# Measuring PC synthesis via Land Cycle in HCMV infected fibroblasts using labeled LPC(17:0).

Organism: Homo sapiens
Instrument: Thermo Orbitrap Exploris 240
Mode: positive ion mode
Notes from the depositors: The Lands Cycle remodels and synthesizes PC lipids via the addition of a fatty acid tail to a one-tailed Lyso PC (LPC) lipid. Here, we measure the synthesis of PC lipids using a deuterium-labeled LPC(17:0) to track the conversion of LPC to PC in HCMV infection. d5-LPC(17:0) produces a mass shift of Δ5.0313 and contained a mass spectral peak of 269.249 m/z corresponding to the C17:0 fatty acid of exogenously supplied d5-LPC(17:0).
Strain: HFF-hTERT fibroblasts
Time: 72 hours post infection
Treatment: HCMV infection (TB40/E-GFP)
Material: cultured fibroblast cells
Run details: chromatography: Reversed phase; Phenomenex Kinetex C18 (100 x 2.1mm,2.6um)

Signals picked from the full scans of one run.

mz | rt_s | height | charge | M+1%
759.6613 | 118 | 7.1e4 | - | -
237.1849 | 118 | 5.4e4 | - | -
368.2641 | 118 | 5.3e4 | - | -
483.2918 | 119 | 2.0e5 | - | -
259.1692 | 119 | 7.7e4 | - | -
546.6132 | 119 | 5.8e4 | - | -
285.1331 | 119 | 6.8e5 | 1 | 18
323.1852 | 119 | 4.9e5 | 1 | 31
484.2882 | 119 | 3.4e5 | - | -
1040.2805 | 119 | 2.0e5 | - | -
491.1739 | 119 | 1.7e5 | - | -
617.1261 | 119 | 1.5e5 | 1 | 45
819.3614 | 119 | 1.4e5 | - | -
444.2403 | 119 | 1.3e5 | - | -
255.1590 | 119 | 8.0e4 | - | -
271.0787 | 119 | 6.4e4 | - | -
207.1743 | 119 | 5.2e4 | - | -
217.1070 | 119 | 5.1e4 | - | -
295.1903 | 119 | 4.9e4 | - | -
414.2849 | 120 | 5.1e5 | 1 | 24
445.2367 | 120 | 4.3e5 | 1 | 25
397.2585 | 120 | 3.6e5 | - | -
483.3527 | 120 | 1.5e5 | - | -
379.2479 | 120 | 9.4e4 | - | -
311.1294 | 120 | 9.3e4 | - | -
209.0597 | 120 | 9.1e4 | - | -
265.1796 | 120 | 7.7e4 | - | -
277.1420 | 120 | 7.7e4 | - | -
602.4472 | 120 | 5.7e4 | - | -
658.5107 | 120 | 5.1e4 | - | -
439.2848 | 121 | 4.5e5 | - | -
328.1447 | 121 | 2.6e5 | - | -
833.2398 | 121 | 1.1e5 | - | -
461.2105 | 121 | 8.5e4 | - | -
309.1306 | 121 | 7.9e4 | - | -
426.6766 | 121 | 5.4e4 | - | -
531.2416 | 122 | 2.0e5 | - | -
209.1172 | 122 | 1.8e5 | - | -
489.2436 | 122 | 1.6e5 | 1 | 29
435.2141 | 122 | 1.0e5 | - | -
527.2989 | 122 | 6.0e4 | - | -
474.1473 | 123 | 4.0e5 | - | -
544.4053 | 123 | 7.5e4 | - | -
277.1433 | 123 | 7.1e4 | - | -
542.3977 | 123 | 6.5e4 | - | -
573.0999 | 123 | 8.2e4 | - | -
445.2432 | 123 | 5.4e4 | - | -
387.0979 | 124 | 2.2e5 | - | -
706.3062 | 124 | 7.4e4 | - | -
530.2382 | 125 | 6.4e5 | - | -
498.3787 | 125 | 2.1e5 | 1 | 22
524.3751 | 125 | 1.5e5 | - | -
574.2640 | 125 | 1.2e5 | - | -
568.1446 | 125 | 1.1e5 | - | -
406.2800 | 125 | 8.3e4 | - | -
218.1539 | 125 | 7.9e4 | - | -
413.2168 | 125 | 7.5e4 | - | -
823.3136 | 125 | 7.5e4 | - | -
454.2970 | 125 | 6.9e4 | - | -
953.2315 | 125 | 6.1e4 | - | -
205.1223 | 125 | 5.8e4 | - | -
424.0509 | 127 | 9.8e4 | - | -
359.0761 | 128 | 7.6e4 | - | -
219.1743 | 128 | 7.4e4 | - | -
413.2659 | 128 | 5.4e4 | - | -
1041.2840 | 128 | 1.1e5 | - | -
1084.3072 | 128 | 7.2e4 | - | -
465.0321 | 129 | 1.6e5 | - | -
952.2278 | 129 | 7.2e4 | - | -
462.1467 | 129 | 6.9e4 | - | -
279.0933 | 129 | 6.3e4 | - | -
209.1536 | 129 | 5.5e4 | - | -
387.0979 | 130 | 2.7e5 | - | -
516.2226 | 130 | 1.0e5 | - | -
254.2478 | 130 | 6.4e4 | - | -
419.2619 | 130 | 5.1e4 | - | -
559.4241 | 131 | 6.8e5 | 1 | 21
209.1900 | 131 | 5.7e5 | - | -
486.2120 | 131 | 3.8e5 | - | -
404.1244 | 131 | 2.4e5 | - | -
618.4685 | 131 | 1.0e5 | - | -
400.1818 | 131 | 7.5e4 | - | -
624.5253 | 131 | 6.1e4 | - | -
423.0476 | 132 | 4.1e5 | - | -
760.1861 | 132 | 1.5e5 | - | -
687.1995 | 132 | 1.3e5 | - | -
701.1000 | 132 | 1.1e5 | - | -
625.2362 | 132 | 7.1e4 | - | -
947.2929 | 132 | 6.6e4 | - | -
484.3556 | 132 | 4.9e4 | - | -
249.1823 | 134 | 1.5e5 | - | -
660.4887 | 134 | 7.9e4 | - | -
542.3976 | 134 | 5.8e4 | - | -
708.2641 | 135 | 5.6e4 | - | -
431.2190 | 136 | 1.3e5 | - | -
944.8427 | 136 | 7.9e4 | - | -
484.1966 | 136 | 7.2e4 | - | -
772.9905 | 137 | 4.5e5 | - | -
832.9463 | 137 | 2.0e5 | - | -
904.2695 | 137 | 1.7e5 | - | -
